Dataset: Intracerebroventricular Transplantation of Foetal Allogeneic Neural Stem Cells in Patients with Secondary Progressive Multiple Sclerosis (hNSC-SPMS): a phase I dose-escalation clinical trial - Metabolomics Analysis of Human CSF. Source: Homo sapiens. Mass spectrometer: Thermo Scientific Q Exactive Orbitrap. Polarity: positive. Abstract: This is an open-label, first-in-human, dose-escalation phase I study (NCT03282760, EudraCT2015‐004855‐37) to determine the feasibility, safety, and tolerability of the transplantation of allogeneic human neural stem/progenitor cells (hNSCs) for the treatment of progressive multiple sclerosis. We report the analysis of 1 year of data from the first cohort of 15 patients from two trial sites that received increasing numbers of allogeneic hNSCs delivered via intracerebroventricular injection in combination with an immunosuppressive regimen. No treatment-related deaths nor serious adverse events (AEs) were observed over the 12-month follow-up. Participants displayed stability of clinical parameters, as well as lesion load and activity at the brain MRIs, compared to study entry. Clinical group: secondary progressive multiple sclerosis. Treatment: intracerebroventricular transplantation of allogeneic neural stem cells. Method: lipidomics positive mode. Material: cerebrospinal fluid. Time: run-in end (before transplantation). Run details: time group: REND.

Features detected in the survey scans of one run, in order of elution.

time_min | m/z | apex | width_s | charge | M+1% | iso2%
3.22 | 279.148 | 1.9e5 | 50 | 1 | 15 | -
3.22 | 550.629 | 1.0e5 | 10 | 1 | 46 | -
3.22 | 200.034 | 2.5e4 | 39 | - | - | -
3.22 | 198.080 | 2.3e4 | 27 | - | - | -
3.22 | 496.340 | 1.7e4 | 8 | - | - | -
3.24 | 203.088 | 1.6e5 | 46 | - | - | -
3.24 | 260.154 | 6.7e4 | 52 | - | - | -
3.24 | 216.091 | 4.4e4 | 51 | - | - | -
3.24 | 217.111 | 3.7e4 | 46 | - | - | -
3.24 | 321.080 | 3.6e4 | 35 | - | - | -
3.24 | 219.054 | 3.4e4 | 52 | - | - | -
3.24 | 203.093 | 3.3e4 | 35 | - | - | -
3.24 | 219.127 | 3.2e4 | 48 | - | - | -
3.24 | 607.565 | 2.3e4 | 5 | - | - | -
3.24 | 361.042 | 2.3e4 | 31 | - | - | -
3.24 | 144.102 | 2.0e4 | 22 | - | - | -
3.27 | 199.001 | 1.3e5 | 63 | - | - | -
3.27 | 175.064 | 7.9e4 | 51 | - | - | -
3.27 | 277.169 | 3.6e4 | 47 | - | - | -
3.27 | 265.143 | 2.5e4 | 116 | - | - | -
3.27 | 217.075 | 2.5e4 | 46 | - | - | -
3.29 | 540.535 | 1.0e5 | 7 | - | - | -
3.29 | 345.100 | 6.9e4 | 40 | 1 | 38 | -
3.29 | 279.184 | 4.1e4 | 47 | - | - | -
3.29 | 221.099 | 2.9e4 | 48 | - | - | -
3.29 | 266.145 | 2.6e4 | 43 | - | - | -
3.29 | 337.058 | 2.4e4 | 30 | - | - | -
3.29 | 156.033 | 2.2e4 | 26 | - | - | -
3.29 | 457.154 | 2.1e4 | 25 | - | - | -
3.31 | 218.070 | 1.2e5 | 53 | - | - | -
3.31 | 237.138 | 6.9e4 | 51 | - | - | -
3.31 | 239.126 | 4.5e4 | 44 | - | - | -
3.31 | 205.086 | 4.4e4 | 67 | - | - | -
3.31 | 266.999 | 2.0e4 | 12 | - | - | -
3.31 | 502.236 | 1.8e4 | 12 | - | - | -
3.31 | 161.014 | 1.7e4 | 29 | - | - | -
3.33 | 235.122 | 6.7e4 | 50 | - | - | -
3.33 | 183.062 | 6.1e4 | 53 | - | - | -
3.33 | 515.008 | 5.2e4 | 68 | - | - | -
3.33 | 199.039 | 4.6e4 | 50 | - | - | -
3.33 | 203.034 | 2.7e4 | 40 | - | - | -
3.35 | 263.145 | 1.1e5 | 50 | - | - | -
3.35 | 579.535 | 8.0e4 | 8 | - | - | -
3.35 | 614.572 | 4.9e4 | 7 | - | - | -
3.35 | 363.157 | 4.8e4 | 60 | - | - | -
3.35 | 501.233 | 2.3e4 | 27 | - | - | -
3.35 | 220.070 | 2.2e4 | 9 | - | - | -
3.35 | 179.048 | 2.2e4 | 31 | - | - | -
3.35 | 329.127 | 2.0e4 | 9 | - | - | -
3.35 | 230.175 | 1.7e4 | 17 | - | - | -
3.38 | 568.567 | 4.4e4 | 7 | - | - | -
3.38 | 203.063 | 3.0e4 | 40 | - | - | -
3.38 | 221.135 | 2.4e4 | 37 | - | - | -
3.38 | 220.028 | 2.1e4 | 42 | - | - | -
3.38 | 202.068 | 1.6e4 | 12 | - | - | -
3.40 | 656.583 | 5.0e4 | 7 | - | - | -
3.40 | 694.988 | 2.5e4 | 51 | - | - | -
3.40 | 372.319 | 1.7e4 | 14 | - | - | -
3.40 | 184.133 | 1.6e4 | 17 | - | - | -
3.42 | 607.566 | 5.7e4 | 7 | - | - | -
3.42 | 642.603 | 4.8e4 | 8 | - | - | -
3.42 | 738.591 | 3.3e4 | 20 | 1 | 52 | -
3.42 | 460.189 | 2.9e4 | 47 | - | - | -
3.44 | 647.459 | 1.0e5 | 7 | - | - | -
3.44 | 475.164 | 3.9e4 | 40 | - | - | -
3.44 | 601.487 | 3.8e4 | 27 | - | - | -
3.44 | 1055.298 | 3.7e4 | 12 | - | - | -
3.44 | 239.101 | 3.3e4 | 44 | - | - | -
3.44 | 680.481 | 3.1e4 | 12 | - | - | -
3.44 | 279.123 | 2.5e4 | 43 | - | - | -
3.44 | 381.298 | 1.7e4 | 30 | - | - | -
3.46 | 263.092 | 4.2e4 | 46 | - | - | -
3.46 | 266.120 | 2.2e4 | 31 | - | - | -
3.46 | 217.042 | 2.1e4 | 34 | - | - | -
3.48 | 239.076 | 4.4e4 | 29 | - | - | -
3.48 | 1130.316 | 4.0e4 | 10 | - | - | -
3.48 | 259.097 | 2.3e4 | 48 | - | - | -
3.48 | 416.037 | 2.0e4 | 21 | - | - | -
3.48 | 353.267 | 1.7e4 | 18 | - | - | -
3.51 | 660.614 | 1.3e5 | 14 | 1 | 50 | -
3.51 | 423.214 | 9.7e4 | 95 | - | - | -
3.51 | 665.569 | 2.2e4 | 10 | - | - | -
3.51 | 493.101 | 1.9e4 | 10 | - | - | -
3.53 | 441.225 | 2.0e5 | 99 | - | - | -
3.53 | 728.684 | 5.0e4 | 16 | - | - | -
3.53 | 490.228 | 3.3e4 | 70 | - | - | -
3.53 | 457.137 | 2.8e4 | 29 | - | - | -
3.53 | 685.636 | 2.6e4 | 20 | - | - | -
3.53 | 475.092 | 1.9e4 | 59 | - | - | -
3.53 | 423.178 | 1.8e4 | 10 | - | - | -
3.53 | 358.066 | 1.7e4 | 10 | - | - | -
3.55 | 381.167 | 2.0e5 | 73 | 1 | 24 | -
3.55 | 530.982 | 7.3e4 | 51 | - | - | -
3.55 | 727.682 | 6.6e4 | 22 | - | - | -
3.55 | 433.005 | 6.0e4 | 53 | - | - | -
3.55 | 471.214 | 4.4e4 | 72 | - | - | -
3.55 | 740.676 | 2.9e4 | 5 | - | - | -
3.55 | 809.666 | 1.9e4 | 12 | - | - | -
3.55 | 504.208 | 1.6e4 | 14 | - | - | -
3.57 | 612.985 | 3.5e4 | 50 | - | - | -
3.57 | 628.959 | 3.2e4 | 48 | - | - | -
3.57 | 424.217 | 2.8e4 | 76 | - | - | -
3.57 | 441.190 | 2.4e4 | 50 | - | - | -
3.57 | 710.962 | 2.2e4 | 31 | - | - | -
3.57 | 679.014 | 1.6e4 | 26 | - | - | -
3.59 | 674.630 | 4.6e4 | 17 | 1 | 45 | -
3.59 | 531.272 | 2.7e4 | 87 | - | - | -
3.59 | 699.650 | 2.5e4 | 9 | - | - | -
3.59 | 128.107 | 1.8e4 | 21 | - | - | -
3.61 | 804.711 | 5.4e4 | 16 | 1 | 69 | -
3.61 | 768.707 | 4.9e4 | 7 | - | - | -
3.61 | 480.926 | 2.9e4 | 37 | - | - | -
3.61 | 559.494 | 2.7e4 | 46 | - | - | -
3.61 | 495.098 | 1.6e4 | 12 | - | - | -
3.64 | 546.956 | 6.5e4 | 52 | - | - | -
3.64 | 442.228 | 5.7e4 | 89 | - | - | -
3.64 | 782.723 | 5.5e4 | 7 | - | - | -
3.64 | 964.738 | 3.4e4 | 7 | - | - | -
3.64 | 562.929 | 3.1e4 | 44 | - | - | -
3.64 | 597.011 | 2.9e4 | 51 | - | - | -
3.66 | 769.674 | 1.2e5 | 17 | 1 | 65 | 27
3.66 | 489.225 | 1.1e5 | 98 | - | - | -
3.66 | 796.738 | 8.8e4 | 7 | 1 | 53 | -
3.66 | 810.754 | 7.2e4 | 7 | - | - | -
3.66 | 822.754 | 4.4e4 | 7 | - | - | -
3.66 | 522.137 | 1.5e4 | 17 | - | - | -
3.68 | 824.770 | 1.1e5 | 5 | 1 | 44 | -
3.68 | 483.272 | 8.2e4 | 104 | - | - | -
3.68 | 876.800 | 3.6e4 | 5 | - | - | -
3.68 | 453.225 | 2.8e4 | 66 | - | - | -
3.68 | 261.148 | 2.6e4 | 102 | - | - | -
3.68 | 300.079 | 1.8e4 | 12 | - | - | -
3.68 | 575.105 | 1.6e4 | 25 | - | - | -
3.68 | 184.133 | 1.6e4 | 35 | - | - | -
3.68 | 768.411 | 1.5e4 | 30 | - | - | -
3.68 | 218.175 | 1.5e4 | 34 | - | - | -
3.70 | 310.310 | 8.1e4 | 93 | - | - | -
3.70 | 968.769 | 4.9e4 | 13 | - | - | -
3.70 | 902.816 | 4.7e4 | 8 | 1 | 63 | -
3.70 | 850.785 | 4.0e4 | 5 | - | - | -
3.70 | 230.175 | 1.7e4 | 39 | - | - | -
3.70 | 423.178 | 1.5e4 | 5 | - | - | -
3.72 | 852.801 | 3.4e4 | 10 | - | - | -
3.72 | 359.186 | 1.7e4 | 51 | - | - | -
3.72 | 258.270 | 1.6e4 | 34 | - | - | -
3.74 | 268.998 | 2.1e5 | 53 | 1 | 7 | -
3.74 | 880.831 | 2.6e4 | 9 | - | - | -
3.74 | 156.042 | 2.4e4 | 23 | - | - | -
3.74 | 199.144 | 1.5e4 | 26 | - | - | -
3.77 | 284.972 | 2.1e5 | 44 | - | - | -
3.77 | 186.996 | 9.0e4 | 51 | - | - | -
3.77 | 300.946 | 8.8e4 | 43 | - | - | -
3.77 | 448.979 | 8.0e4 | 52 | - | - | -
3.77 | 202.969 | 6.9e4 | 43 | - | - | -
3.77 | 972.899 | 6.8e4 | 16 | 1 | 84 | 43
3.77 | 464.953 | 6.3e4 | 46 | - | - | -
3.77 | 366.976 | 3.9e4 | 43 | - | - | -
3.77 | 218.943 | 3.7e4 | 44 | - | - | -
3.77 | 136.940 | 3.0e4 | 33 | - | - | -
3.77 | 382.949 | 2.6e4 | 40 | - | - | -
3.77 | 379.130 | 2.1e4 | 23 | - | - | -
3.77 | 288.253 | 1.8e4 | 36 | - | - | -
3.77 | 776.232 | 1.4e4 | 25 | - | - | -
3.77 | 430.244 | 1.4e4 | 14 | - | - | -
3.79 | 937.861 | 8.2e4 | 18 | 1 | 89 | 38
3.79 | 394.180 | 4.9e4 | 83 | - | - | -
3.81 | 448.269 | 9.8e4 | 78 | - | - | -
3.81 | 316.920 | 2.7e4 | 39 | - | - | -
3.81 | 644.932 | 2.0e4 | 27 | - | - | -
3.81 | 322.319 | 1.3e4 | 14 | - | - | -
3.83 | 431.243 | 1.2e5 | 81 | - | - | -
3.83 | 1116.995 | 2.3e4 | 10 | 1 | 77 | -
3.83 | 198.185 | 2.0e4 | 73 | - | - | -
3.83 | 358.066 | 1.3e4 | 10 | - | - | -
3.85 | 452.395 | 1.3e4 | 8 | - | - | -
3.88 | 438.276 | 4.3e4 | 82 | - | - | -
3.88 | 1081.958 | 1.4e4 | 10 | - | - | -
3.88 | 359.119 | 1.3e4 | 13 | - | - | -
3.92 | 257.267 | 1.9e5 | 86 | - | - | -
3.92 | 202.180 | 2.7e4 | 50 | - | - | -
3.92 | 457.199 | 1.7e4 | 26 | - | - | -
3.92 | 776.991 | 1.6e4 | 10 | - | - | -
3.92 | 395.182 | 1.3e4 | 12 | - | - | -
3.94 | 316.321 | 3.8e4 | 52 | - | - | -
3.94 | 227.083 | 2.3e4 | 69 | - | - | -
3.94 | 415.152 | 2.3e4 | 46 | - | - | -
3.94 | 174.149 | 2.0e4 | 38 | - | - | -
3.94 | 1285.184 | 1.4e4 | 13 | 1 | 120 | -
3.94 | 357.140 | 1.3e4 | 13 | - | - | -
3.96 | 412.188 | 5.2e4 | 72 | - | - | -
3.96 | 344.352 | 1.8e4 | 29 | - | - | -
3.96 | 470.254 | 1.2e4 | 13 | - | - | -
4.01 | 449.149 | 1.5e4 | 25 | - | - | -
4.03 | 155.118 | 1.7e4 | 25 | - | - | -
4.03 | 144.138 | 1.6e4 | 21 | - | - | -
4.05 | 432.247 | 2.6e4 | 70 | - | - | -
4.05 | 467.243 | 2.5e4 | 70 | - | - | -
4.05 | 142.123 | 2.1e4 | 53 | - | - | -
4.05 | 373.080 | 1.3e4 | 10 | - | - | -
4.05 | 168.113 | 1.3e4 | 12 | - | - | -
